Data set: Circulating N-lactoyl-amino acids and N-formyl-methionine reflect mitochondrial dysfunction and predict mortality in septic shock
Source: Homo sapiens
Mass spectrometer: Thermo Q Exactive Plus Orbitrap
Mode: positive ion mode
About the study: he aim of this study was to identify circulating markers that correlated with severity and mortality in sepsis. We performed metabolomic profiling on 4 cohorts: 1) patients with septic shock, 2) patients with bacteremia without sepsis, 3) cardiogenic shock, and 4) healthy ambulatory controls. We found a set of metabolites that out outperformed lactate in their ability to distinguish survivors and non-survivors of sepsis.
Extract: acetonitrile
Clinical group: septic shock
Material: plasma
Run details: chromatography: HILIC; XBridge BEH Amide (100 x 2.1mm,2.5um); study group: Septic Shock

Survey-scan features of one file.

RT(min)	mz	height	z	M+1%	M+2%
4.30	394.106	2.6e5	1	20	-
4.30	132.066	2.6e5	-	-	-
4.30	114.037	2.5e5	-	-	-
4.30	355.207	2.3e5	-	-	-
4.30	90.055	2.3e5	-	-	-
4.30	128.053	2.0e5	-	-	-
4.30	350.116	2.0e5	-	-	-
4.30	377.145	1.8e5	-	-	-
4.30	132.044	1.6e5	-	-	-
4.30	477.151	1.6e5	-	-	-
4.30	164.037	1.3e5	-	-	-
4.30	176.029	1.2e5	-	-	-
4.30	809.287	1.2e5	-	-	-
4.30	621.270	1.1e5	-	-	-
4.30	266.106	9.1e4	-	-	-
4.30	438.269	8.7e4	-	-	-
4.32	490.176	2.3e5	1	20	-
4.32	550.243	2.1e5	-	-	-
4.32	122.060	1.8e5	-	-	-
4.32	384.223	1.7e5	-	-	-
4.32	192.102	1.7e5	-	-	-
4.32	230.139	1.6e5	-	-	-
4.32	548.228	1.5e5	-	-	-
4.32	143.077	1.4e5	-	-	-
4.32	258.054	1.2e5	-	-	-
4.32	476.196	8.9e4	-	-	-
4.34	94.065	1.4e6	-	-	-
4.34	576.106	7.6e5	1	26	8
4.34	245.077	4.9e5	-	-	-
4.34	235.118	3.3e5	-	-	-
4.34	311.181	3.2e5	-	-	-
4.34	207.123	2.5e5	-	-	-
4.34	344.116	2.3e5	-	-	-
4.34	582.125	2.3e5	-	-	-
4.34	200.092	2.3e5	-	-	-
4.34	650.260	1.9e5	1	35	-
4.34	209.056	1.8e5	-	-	-
4.34	174.112	1.4e5	-	-	-
4.34	598.088	1.1e5	-	-	-
4.34	125.004	9.5e4	-	-	-
4.36	242.067	6.8e5	2	19	-
4.36	396.043	5.1e5	-	-	-
4.36	191.114	3.2e5	-	-	-
4.36	165.063	2.9e5	-	-	-
4.36	115.050	2.8e5	-	-	-
4.36	291.084	2.7e5	-	-	-
4.36	263.139	2.2e5	-	-	-
4.36	546.254	2.0e5	1	34	-
4.36	690.216	1.3e5	-	-	-
4.36	391.116	1.1e5	-	-	-
4.36	126.012	1.1e5	-	-	-
4.36	97.076	9.1e4	-	-	-
4.36	551.210	8.9e4	-	-	-
4.38	219.080	5.4e5	-	-	-
4.38	244.064	3.9e5	-	-	-
4.38	781.282	2.9e5	-	-	-
4.38	400.269	2.6e5	1	22	-
4.38	159.113	1.7e5	-	-	-
4.38	632.400	1.6e5	1	40	-
4.38	615.374	1.3e5	-	-	-
4.38	116.034	1.3e5	-	-	-
4.38	203.116	1.2e5	-	-	-
4.38	233.113	1.2e5	-	-	-
4.38	314.123	1.2e5	-	-	-
4.38	224.100	8.8e4	-	-	-
4.38	289.040	8.3e4	-	-	-
4.40	142.086	1.5e6	1	9	23
4.40	226.128	1.2e6	-	-	-
4.40	163.096	1.0e6	-	-	-
4.40	503.114	6.5e5	1	26	9
4.40	191.091	4.0e5	-	-	-
4.40	155.043	2.4e5	-	-	-
4.40	103.039	2.3e5	-	-	-
4.40	247.106	2.3e5	-	-	-
4.40	247.058	2.1e5	-	-	-
4.40	87.044	1.6e5	-	-	-
4.40	385.310	1.3e5	-	-	-
4.40	124.076	1.2e5	-	-	-
4.40	637.355	1.2e5	-	-	-
4.40	403.320	1.1e5	-	-	-
4.40	170.056	9.2e4	-	-	-
4.42	268.090	1.1e6	1	9	-
4.42	305.086	6.6e5	-	-	-
4.42	327.068	5.3e5	-	-	-
4.42	340.196	4.7e5	-	-	-
4.42	189.073	4.0e5	-	-	-
4.42	304.161	3.9e5	-	-	-
4.42	129.055	2.7e5	-	-	-
4.42	277.096	2.6e5	-	-	-
4.42	86.100	1.6e5	-	-	-
4.42	769.364	1.6e5	1	42	-
4.42	301.096	1.5e5	-	-	-
4.42	218.150	1.4e5	-	-	-
4.42	240.084	1.3e5	-	-	-
4.42	198.053	1.1e5	-	-	-
4.42	101.073	8.9e4	-	-	-
4.42	218.102	8.7e4	-	-	-
4.42	519.088	8.5e4	-	-	-
4.42	279.134	8.4e4	-	-	-
4.44	291.191	7.8e5	-	-	-
4.44	348.238	3.7e5	1	18	-
4.44	152.071	3.5e5	-	-	-
4.44	274.165	2.9e5	-	-	-
4.44	284.064	2.8e5	-	-	-
4.44	197.078	2.6e5	-	-	-
4.44	211.094	1.9e5	-	-	-
4.44	171.113	1.7e5	-	-	-
4.44	164.071	1.7e5	-	-	-
4.44	288.159	1.4e5	-	-	-
4.44	237.087	1.3e5	-	-	-
4.44	317.149	1.2e5	-	-	-
4.44	134.118	1.0e5	-	-	-
4.44	165.013	9.7e4	-	-	-
4.44	665.259	9.5e4	-	-	-
4.46	199.063	1.0e6	1	9	-
4.46	221.092	7.8e5	-	-	-
4.46	158.081	6.9e5	1	9	-
4.46	221.045	5.2e5	-	-	-
4.46	88.076	5.0e5	-	-	-
4.46	275.123	4.5e5	-	-	-
4.46	337.175	4.2e5	1	20	-
4.46	176.066	3.7e5	-	-	-
4.46	133.099	2.8e5	-	-	-
4.46	140.070	2.4e5	-	-	-
4.46	176.092	1.8e5	-	-	-
4.46	319.165	1.7e5	-	-	-
4.46	188.128	1.5e5	-	-	-
4.46	297.106	1.5e5	-	-	-
4.46	98.060	1.5e5	-	-	-
4.46	257.113	1.4e5	-	-	-
4.46	288.101	1.3e5	-	-	-
4.46	301.079	7.9e4	-	-	-
4.48	348.104	5.5e5	-	-	-
4.48	122.081	5.1e5	-	-	-
4.48	353.192	5.0e5	-	-	-
4.48	215.103	4.2e5	-	-	-
4.48	156.065	3.7e5	-	-	-
4.48	172.097	2.9e5	-	-	-
4.48	203.081	2.5e5	-	-	-
4.48	381.114	1.8e5	-	-	-
4.48	80.948	1.7e5	-	-	-
4.48	174.076	1.6e5	-	-	-
4.48	279.097	1.5e5	-	-	-
4.48	302.196	1.5e5	-	-	-
4.48	260.070	1.3e5	-	-	-
4.48	175.087	1.2e5	-	-	-
4.50	104.106	1.4e6	-	-	-
4.50	138.055	1.1e6	1	8	32
4.50	192.123	5.0e5	-	-	-
4.50	152.053	3.8e5	-	-	-
4.50	162.076	3.5e5	-	-	-
4.50	242.113	2.7e5	-	-	-
4.50	206.040	2.2e5	-	-	-
4.50	162.112	2.1e5	-	-	-
4.50	96.044	1.7e5	-	-	-
4.50	120.066	1.6e5	-	-	-
4.50	302.038	1.2e5	-	-	-
4.50	257.186	1.1e5	-	-	-
4.50	184.058	1.1e5	-	-	-
4.52	260.053	1.4e6	1	8	6
4.52	186.076	1.3e6	1	10	-
4.52	129.102	1.3e6	1	8	-
4.52	465.169	6.1e5	1	19	-
4.52	230.139	4.5e5	-	-	-
4.52	277.176	4.1e5	-	-	-
4.52	126.055	3.8e5	-	-	-
4.52	175.058	3.1e5	-	-	-
4.52	104.992	1.8e5	-	-	-
4.52	211.069	1.6e5	-	-	-
4.52	287.100	1.6e5	-	-	-
4.52	225.084	1.5e5	-	-	-
4.52	74.071	1.5e5	-	-	-
4.52	192.102	1.2e5	-	-	-
4.52	346.222	1.1e5	-	-	-
4.52	631.227	1.1e5	-	-	-
4.52	363.154	1.1e5	-	-	-
4.54	132.066	1.1e6	-	-	-
4.54	187.058	9.1e5	-	-	-
4.54	262.038	8.8e5	-	-	-
4.54	371.148	7.9e5	1	17	-
4.54	295.132	5.7e5	-	-	-
4.54	165.076	3.5e5	-	-	-
4.54	322.186	3.5e5	-	-	-
4.54	404.133	3.0e5	-	-	-
4.54	154.047	2.6e5	-	-	-
4.54	106.065	2.6e5	-	-	-
4.54	182.102	2.4e5	-	-	-
4.54	137.071	2.4e5	-	-	-
4.54	306.002	2.0e5	-	-	-
4.54	203.103	2.0e5	-	-	-
4.54	184.037	1.9e5	-	-	-
4.54	335.111	1.6e5	-	-	-
4.54	279.031	1.5e5	-	-	-
4.54	127.087	1.4e5	-	-	-
4.54	121.040	1.3e5	-	-	-
4.54	72.044	1.3e5	-	-	-
4.54	510.201	1.3e5	-	-	-
4.54	87.057	1.2e5	-	-	-
4.54	190.045	1.1e5	-	-	-
4.54	348.052	1.0e5	-	-	-
4.54	111.055	9.9e4	-	-	-
4.54	198.087	9.7e4	-	-	-
4.54	359.124	9.1e4	-	-	-
4.54	398.253	9.0e4	-	-	-
4.54	284.020	8.2e4	-	-	-
4.54	321.078	8.1e4	-	-	-
4.56	685.232	1.1e6	1	31	11
4.56	158.117	1.1e6	-	-	-
4.56	102.037	1.1e6	-	-	-
4.56	87.026	9.2e5	-	-	-
4.56	144.066	9.0e5	1	10	-
4.56	151.058	8.1e5	-	-	-
4.56	574.136	7.5e5	1	35	-
4.56	252.123	7.3e5	-	-	-
4.56	580.144	6.6e5	1	30	-
4.56	153.040	6.3e5	-	-	-
4.56	85.028	5.8e5	-	-	-
4.56	194.022	4.9e5	-	-	-
4.56	350.120	4.8e5	-	-	-
4.56	175.071	3.9e5	-	-	-
4.56	217.118	3.9e5	-	-	-
4.56	151.055	3.7e5	-	-	-
4.56	134.031	3.5e5	-	-	-
4.56	505.163	2.2e5	-	-	-
4.56	166.053	2.2e5	-	-	-
4.56	433.071	1.9e5	-	-	-
4.56	90.055	1.9e5	-	-	-
4.56	105.001	1.5e5	-	-	-
4.56	105.037	1.4e5	-	-	-
4.56	118.032	1.4e5	-	-	-
4.56	240.120	1.3e5	-	-	-
4.56	74.023	1.2e5	-	-	-
4.56	408.098	1.1e5	-	-	-
4.56	214.064	1.1e5	-	-	-
4.56	159.065	1.1e5	-	-	-
4.56	219.136	9.6e4	-	-	-
4.56	937.332	9.5e4	-	-	-
4.56	105.052	9.2e4	-	-	-
4.56	243.139	8.6e4	-	-	-
4.58	200.128	7.0e5	-	-	-
4.58	246.095	6.8e5	-	-	-
4.58	224.113	6.6e5	-	-	-
4.58	161.063	1.6e5	-	-	-
4.58	163.053	1.6e5	-	-	-
4.58	935.318	1.2e5	-	-	-
4.58	194.048	1.2e5	-	-	-
4.58	85.011	8.6e4	-	-	-
4.59	104.103	1.1e6	-	-	-
4.59	386.163	9.4e5	-	-	-
4.59	281.076	3.2e5	-	-	-
4.59	390.009	2.7e5	-	-	-
4.59	433.999	1.5e5	-	-	-
4.61	219.102	8.7e5	-	-	-
4.61	418.024	7.3e5	1	17	-
4.61	191.106	5.4e5	-	-	-
4.61	739.218	4.5e5	1	31	-
4.61	519.088	3.2e5	-	-	-
4.61	743.175	3.0e5	2	59	-
4.61	324.058	2.5e5	-	-	-
4.61	167.027	2.4e5	-	-	-
4.61	227.005	2.4e5	-	-	-
4.61	335.217	2.3e5	-	-	-
4.61	255.136	2.0e5	-	-	-
4.61	627.167	1.7e5	-	-	-
4.61	781.690	1.5e5	-	-	-
4.61	338.236	1.4e5	-	-	-
4.61	92.037	1.3e5	-	-	-
4.61	761.201	1.3e5	-	-	-
4.61	502.191	1.2e5	-	-	-
4.63	396.043	1.0e6	1	17	-
4.63	328.139	6.3e5	1	18	-
4.63	224.116	4.1e5	-	-	-
4.63	125.004	3.6e5	-	-	-
4.63	598.211	3.5e5	-	-	-
4.63	260.149	3.1e5	-	-	-
4.63	126.012	3.0e5	-	-	-
4.63	156.022	2.6e5	-	-	-
4.63	474.180	2.3e5	-	-	-
4.63	184.528	2.2e5	-	-	-
4.63	258.024	1.9e5	-	-	-
4.63	386.116	1.7e5	-	-	-
4.63	183.033	1.7e5	-	-	-
4.63	352.053	9.6e4	-	-	-
4.63	368.048	9.4e4	-	-	-
4.65	553.207	9.4e5	1	32	-
4.65	156.042	6.2e5	-	-	-
4.65	309.178	5.5e5	-	-	-
4.65	182.058	3.6e5	-	-	-
4.65	334.159	3.5e5	-	-	-
4.65	767.348	3.3e5	1	34	-
4.65	262.178	3.3e5	-	-	-
4.65	492.191	3.3e5	-	-	-
4.65	106.065	2.5e5	-	-	-
4.65	236.162	2.4e5	-	-	-
4.65	503.615	1.7e5	-	-	-
4.65	394.106	1.4e5	-	-	-
4.65	222.183	1.3e5	-	-	-
4.65	430.171	9.8e4	-	-	-
4.67	248.199	1.9e5	-	-	-
4.67	440.006	9.9e4	-	-	-
4.69	84.081	1.0e6	1	9	-
4.69	664.275	1.5e5	-	-	-
4.69	227.103	1.4e5	-	-	-
4.69	561.072	1.0e5	-	-	-
4.71	105.104	7.5e5	-	-	-
4.71	144.044	4.0e5	-	-	-
4.71	693.218	3.3e5	-	-	-
4.71	541.629	2.3e5	2	60	-
4.73	98.096	8.8e5	-	-	-
4.73	178.086	5.0e5	-	-	-
4.73	129.102	4.6e5	-	-	-
4.73	104.096	3.6e5	-	-	-
4.73	156.077	2.6e5	-	-	-
4.73	717.253	2.5e5	-	-	-
4.73	609.328	1.6e5	-	-	-
4.73	144.085	1.5e5	-	-	-
4.73	132.044	1.4e5	-	-	-
4.73	708.134	1.3e5	-	-	-
4.73	339.104	1.3e5	-	-	-
4.75	244.079	1.4e6	1	10	-
4.75	293.056	1.3e6	-	-	-
4.75	138.055	1.2e6	-	-	-
4.75	271.074	8.4e5	1	12	-
4.75	375.139	3.5e5	-	-	-
4.75	177.134	3.0e5	-	-	-
4.75	408.098	2.0e5	-	-	-
4.75	207.059	2.0e5	-	-	-
4.75	257.078	1.9e5	-	-	-
4.75	203.150	1.7e5	-	-	-
4.75	273.052	1.6e5	-	-	-
4.75	90.091	1.5e5	-	-	-
4.75	403.171	1.1e5	-	-	-
4.75	507.161	8.7e4	-	-	-
4.77	411.049	1.1e6	-	-	-
4.77	380.095	9.1e5	-	-	-
4.77	226.045	6.2e5	1	10	-
4.77	539.186	5.0e5	1	26	-
4.77	183.078	4.7e5	-	-	-
4.77	301.118	3.6e5	1	20	-
4.77	204.063	3.5e5	-	-	-
4.77	94.065	2.6e5	-	-	-
4.77	258.108	2.4e5	-	-	-
4.77	228.010	2.2e5	-	-	-
4.77	505.163	2.2e5	-	-	-
4.77	412.232	2.2e5	-	-	-
4.77	137.060	2.1e5	-	-	-
4.77	396.068	2.1e5	-	-	-
4.77	309.030	2.0e5	-	-	-
4.77	260.053	1.7e5	-	-	-
4.77	351.062	1.7e5	-	-	-
4.77	307.026	1.6e5	-	-	-
4.77	402.077	1.4e5	-	-	-
4.77	433.031	1.3e5	-	-	-
4.77	427.023	1.3e5	-	-	-
4.77	347.094	1.3e5	-	-	-
4.77	202.118	1.2e5	-	-	-
4.77	140.016	9.6e4	-	-	-
4.79	95.049	1.3e6	1	6	-
4.79	180.049	1.0e6	-	-	-
4.79	105.104	9.3e5	-	-	-
4.79	118.065	8.3e5	-	-	-
4.79	121.065	5.4e5	-	-	-
4.79	233.063	4.0e5	-	-	-
4.79	126.066	3.8e5	-	-	-
4.79	201.160	3.7e5	-	-	-
4.79	107.049	3.4e5	-	-	-
4.79	400.171	3.1e5	-	-	-
4.79	168.044	3.0e5	-	-	-
4.79	348.069	2.8e5	-	-	-
4.79	103.054	2.6e5	-	-	-
4.79	148.114	2.2e5	-	-	-
4.79	172.083	2.2e5	-	-	-
4.79	244.202	2.0e5	-	-	-
4.79	134.118	2.0e5	-	-	-
4.79	116.107	2.0e5	-	-	-
4.79	109.065	1.5e5	-	-	-
4.79	190.026	1.4e5	-	-	-
4.79	111.044	1.3e5	-	-	-
4.79	349.072	1.1e5	-	-	-
4.79	188.070	9.7e4	-	-	-
4.79	201.044	8.4e4	-	-	-
4.81	257.053	7.9e5	-	-	-
4.81	372.066	7.0e5	-	-	-
4.81	203.053	4.9e5	-	-	-
4.81	246.095	4.5e5	-	-	-
4.81	286.128	4.4e5	-	-	-
4.81	281.076	3.7e5	-	-	-
4.81	288.051	3.6e5	-	-	-
4.81	134.060	2.9e5	-	-	-
4.81	196.023	1.8e5	-	-	-
4.81	387.150	1.6e5	-	-	-
4.81	164.070	1.5e5	-	-	-
4.81	184.060	1.4e5	-	-	-
4.81	391.102	1.3e5	-	-	-
4.81	202.071	1.3e5	-	-	-
4.81	268.090	1.2e5	-	-	-
4.83	160.037	4.3e5	-	-	-
4.83	159.113	4.0e5	-	-	-
4.83	196.108	3.8e5	-	-	-
4.83	276.180	1.7e5	-	-	-
